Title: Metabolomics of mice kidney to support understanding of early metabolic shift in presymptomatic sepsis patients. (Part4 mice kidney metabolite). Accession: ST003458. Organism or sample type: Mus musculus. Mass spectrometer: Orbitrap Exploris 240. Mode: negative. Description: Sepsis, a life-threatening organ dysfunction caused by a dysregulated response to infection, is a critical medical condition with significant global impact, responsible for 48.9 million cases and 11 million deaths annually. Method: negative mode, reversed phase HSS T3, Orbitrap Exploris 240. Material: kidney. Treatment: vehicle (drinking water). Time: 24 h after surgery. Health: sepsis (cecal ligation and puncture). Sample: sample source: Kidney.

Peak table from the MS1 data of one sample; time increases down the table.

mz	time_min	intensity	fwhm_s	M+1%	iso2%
601.393	6.61	3.4e5	3	-	-
534.294	6.61	3.2e5	3	-	-
414.186	6.61	3.0e5	3	-	-
458.212	6.61	2.8e5	7	22	21
390.224	6.61	2.0e5	7	-	-
661.415	6.61	1.5e5	3	-	-
576.344	6.61	1.4e5	4	-	-
342.088	6.61	1.2e5	3	-	-
345.096	6.61	1.2e5	3	-	-
668.399	6.61	1.2e5	3	-	-
379.146	6.61	1.2e5	3	-	-
386.099	6.61	1.1e5	3	-	-
453.212	6.61	9.4e4	5	-	-
382.192	6.61	9.3e4	7	-	-
587.378	6.61	9.1e4	3	-	-
336.169	6.61	9.1e4	3	-	-
411.084	6.61	8.5e4	3	-	-
646.422	6.61	8.0e4	3	-	-
658.415	6.61	7.7e4	3	-	-
616.311	6.62	4.7e5	3	-	-
615.409	6.62	4.3e5	4	31	-
530.187	6.62	3.8e5	3	-	-
558.387	6.62	3.3e5	3	-	-
380.182	6.62	3.2e5	3	-	-
631.404	6.62	3.0e5	4	30	-
334.177	6.62	2.9e5	5	-	-
660.373	6.62	2.8e5	3	-	-
366.146	6.62	2.5e5	3	24	-
479.190	6.62	2.3e5	3	-	-
380.196	6.62	2.1e5	8	-	-
462.200	6.62	1.9e5	3	-	-
378.203	6.62	1.8e5	3	-	-
370.154	6.62	1.6e5	3	-	-
864.473	6.62	1.4e5	3	-	-
416.194	6.62	1.4e5	3	-	-
448.170	6.62	1.4e5	3	-	-
392.218	6.62	1.3e5	3	-	-
475.176	6.62	1.3e5	4	-	-
710.333	6.62	9.3e4	5	-	-
272.161	6.62	9.3e4	6	-	-
755.354	6.62	8.8e4	3	-	-
399.273	6.63	4.9e5	3	16	-
417.235	6.63	4.1e5	3	21	-
380.230	6.63	3.6e5	3	-	-
387.225	6.63	3.5e5	4	16	-
501.218	6.63	3.3e5	3	-	-
431.252	6.63	2.7e5	3	-	-
804.880	6.63	2.4e5	3	87	-
423.201	6.63	2.2e5	3	-	-
601.321	6.63	2.2e5	3	-	-
350.172	6.63	2.1e5	3	-	-
913.609	6.63	2.0e5	2	-	-
486.258	6.63	1.9e5	3	-	-
436.246	6.63	1.9e5	2	-	-
437.218	6.63	1.6e5	4	-	-
500.273	6.63	1.2e5	5	-	-
348.193	6.63	9.5e4	6	-	-
450.221	6.63	9.0e4	3	-	-
447.246	6.63	7.8e4	5	-	-
407.206	6.64	4.5e5	3	18	37
728.414	6.64	3.4e5	3	-	-
728.348	6.64	3.3e5	3	32	-
501.283	6.64	2.6e5	3	53	-
515.234	6.64	2.4e5	4	-	-
434.226	6.64	2.3e5	3	40	-
229.119	6.64	1.9e5	3	-	-
564.305	6.64	1.6e5	2	-	-
916.452	6.64	1.6e5	3	108	-
344.165	6.64	1.4e5	3	-	-
74.025	6.64	1.1e5	3	-	-
474.171	6.65	4.9e5	3	-	-
360.178	6.65	4.0e5	3	-	-
357.214	6.65	4.0e5	3	17	-
421.137	6.65	3.9e5	3	-	-
375.131	6.65	3.9e5	3	-	-
396.154	6.65	3.8e5	3	-	-
489.124	6.65	3.1e5	3	-	-
411.108	6.65	3.1e5	3	-	-
421.209	6.65	2.7e5	3	-	-
590.244	6.65	2.5e5	3	-	-
512.229	6.65	2.3e5	3	-	-
459.246	6.65	2.0e5	3	-	-
471.207	6.65	2.0e5	3	-	-
522.255	6.65	1.9e5	3	-	-
802.432	6.65	1.8e5	3	-	-
438.127	6.65	1.7e5	3	-	-
423.174	6.65	1.5e5	3	-	-
446.158	6.65	1.5e5	3	-	-
255.089	6.65	1.3e5	3	-	-
378.169	6.65	1.1e5	7	-	-
393.191	6.65	1.1e5	5	-	-
486.294	6.65	1.0e5	4	-	-
368.142	6.65	1.0e5	3	-	-
372.233	6.65	8.3e4	3	-	-
556.260	6.65	7.9e4	5	-	-
476.252	6.65	7.8e4	3	-	-
575.302	6.65	7.7e4	4	-	-
326.209	6.66	5.0e5	3	21	-
598.271	6.66	4.1e5	3	-	-
520.255	6.66	3.7e5	2	-	-
484.278	6.66	3.7e5	3	-	-
279.084	6.66	3.3e5	3	-	-
430.181	6.66	3.3e5	3	-	-
357.178	6.66	3.0e5	3	-	-
350.185	6.66	2.7e5	3	20	31
428.201	6.66	2.5e5	3	-	-
443.252	6.66	2.3e5	3	-	-
547.274	6.66	1.9e5	3	-	-
159.066	6.66	1.4e5	3	-	-
545.276	6.66	1.3e5	3	-	-
488.273	6.66	1.2e5	4	-	-
352.164	6.66	1.1e5	3	-	-
477.236	6.66	1.1e5	3	-	-
530.282	6.66	9.3e4	4	-	-
463.222	6.66	7.5e4	9	-	-
445.231	6.67	3.7e5	3	-	-
456.283	6.67	3.5e5	3	-	-
328.224	6.67	3.3e5	3	-	-
241.119	6.67	3.2e5	3	-	-
560.367	6.67	3.1e5	3	29	-
728.457	6.67	3.1e5	2	-	-
320.162	6.67	2.7e5	3	-	-
373.188	6.67	2.3e5	3	-	-
604.355	6.67	1.4e5	4	-	-
391.198	6.67	1.4e5	7	-	-
523.263	6.67	1.2e5	3	-	-
442.267	6.67	1.0e5	6	-	-
576.344	6.67	1.0e5	3	-	-
390.204	6.67	9.2e4	3	-	-
638.279	6.68	4.3e5	3	61	-
615.409	6.68	3.8e5	3	-	-
529.299	6.68	3.1e5	3	-	-
645.420	6.68	2.4e5	3	-	-
846.438	6.68	2.3e5	3	56	-
605.295	6.68	2.0e5	3	-	-
503.309	6.68	1.9e5	3	-	-
571.310	6.68	1.9e5	3	-	-
199.182	6.68	1.5e5	3	-	-
769.888	6.68	1.4e5	3	68	-
443.215	6.68	1.2e5	3	-	-
657.347	6.68	1.1e5	3	-	-
836.939	6.68	1.0e5	3	-	-
378.065	6.69	5.4e5	3	15	33
261.124	6.69	5.2e5	3	11	-
343.096	6.69	4.7e5	3	-	-
784.441	6.69	4.5e5	3	-	-
576.239	6.69	4.4e5	3	-	-
709.911	6.69	4.3e5	3	63	-
311.159	6.69	4.2e5	3	-	-
384.099	6.69	2.3e5	3	-	-
372.099	6.69	2.3e5	3	-	-
279.148	6.69	2.2e5	3	-	-
754.376	6.69	2.2e5	3	-	-
702.441	6.69	2.2e5	3	-	-
414.167	6.69	2.1e5	3	-	-
293.114	6.69	2.0e5	3	-	-
505.304	6.69	1.9e5	3	-	-
379.147	6.69	1.7e5	3	-	-
409.091	6.69	1.7e5	3	-	-
742.884	6.69	1.5e5	3	144	-
345.096	6.69	1.5e5	3	-	-
342.088	6.69	1.4e5	3	-	-
540.262	6.69	1.4e5	3	-	-
394.198	6.69	1.4e5	3	-	-
368.036	6.69	1.3e5	3	-	-
170.082	6.69	1.2e5	3	-	-
333.068	6.69	1.2e5	3	-	-
411.085	6.69	1.2e5	3	-	-
326.094	6.69	1.1e5	3	-	-
386.099	6.69	1.0e5	3	-	-
419.121	6.69	1.0e5	3	-	-
433.257	6.69	9.8e4	5	-	-
328.149	6.69	9.4e4	3	-	-
359.140	6.69	8.2e4	3	-	-
629.316	6.69	7.4e4	3	-	-
503.179	6.70	5.3e5	3	-	-
425.163	6.70	4.5e5	2	-	-
452.182	6.70	2.8e5	3	-	-
784.493	6.70	2.4e5	3	-	-
458.262	6.70	2.2e5	3	25	-
792.407	6.70	2.1e5	2	-	-
444.197	6.70	2.1e5	3	-	-
608.367	6.70	1.9e5	3	-	-
594.279	6.70	1.7e5	3	-	-
548.273	6.70	1.7e5	3	-	-
373.115	6.70	1.5e5	3	-	-
487.109	6.70	1.5e5	3	-	-
427.160	6.70	1.4e5	3	-	-
283.084	6.70	1.4e5	3	-	-
572.308	6.70	1.2e5	3	-	-
494.240	6.70	1.1e5	3	-	-
572.256	6.70	1.0e5	3	-	-
436.111	6.70	9.9e4	3	-	-
730.344	6.70	8.8e4	6	-	-
428.251	6.72	4.2e5	3	21	-
517.325	6.72	3.2e5	3	-	-
334.123	6.72	3.1e5	3	17	-
435.192	6.72	2.5e5	3	-	-
747.332	6.72	2.1e5	3	-	-
530.247	6.72	2.0e5	3	-	-
